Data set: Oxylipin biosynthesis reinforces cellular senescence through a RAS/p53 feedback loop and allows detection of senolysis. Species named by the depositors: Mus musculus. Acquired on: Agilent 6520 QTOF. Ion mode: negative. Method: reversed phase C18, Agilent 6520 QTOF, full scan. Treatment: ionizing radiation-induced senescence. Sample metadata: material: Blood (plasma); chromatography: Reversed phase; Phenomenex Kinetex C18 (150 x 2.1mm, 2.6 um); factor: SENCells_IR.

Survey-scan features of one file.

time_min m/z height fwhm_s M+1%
21.92 696.315 5.0e4 36 -
21.92 698.320 3.1e3 34 -
21.99 267.232 6.6e3 34 -
22.07 671.269 3.5e3 30 -
22.27 404.310 4.6e3 30 -
22.27 381.335 3.8e3 23 -
22.32 403.306 1.8e4 14 -
22.32 305.248 2.8e3 52 -
22.32 213.148 2.3e3 16 -
22.37 594.509 3.7e3 48 -
22.42 373.296 4.9e4 33 -
22.47 374.299 1.3e4 33 -
22.49 383.227 2.4e3 7 -
22.52 637.468 8.6e3 11 -
22.52 285.032 2.7e3 79 -
22.52 774.537 2.5e3 76 -
22.52 199.166 2.4e3 23 -
22.57 569.513 5.7e3 18 -
22.57 461.347 2.8e3 12 -
22.59 226.978 8.4e3 62 -
22.59 382.231 7.9e3 38 -
22.63 441.250 1.3e4 42 38
22.63 773.531 4.5e3 87 -
22.66 534.479 6.1e3 18 -
22.68 399.311 1.5e4 40 -
22.68 772.528 7.3e3 104 -
22.69 381.229 2.6e4 36 -
22.69 383.231 3.8e3 36 -
22.71 127.072 2.5e3 83 -
22.73 638.470 5.7e3 27 -
22.73 595.521 4.6e3 33 -
22.73 511.470 4.5e3 15 43
22.73 400.315 4.3e3 36 -
22.73 787.458 3.5e3 14 -
22.73 788.513 2.3e3 8 -
22.76 534.469 6.5e3 24 -
22.78 1035.992 7.8e3 21 -
22.78 338.239 4.7e3 16 -
22.78 963.583 3.8e3 32 69
22.78 419.236 2.5e3 36 -
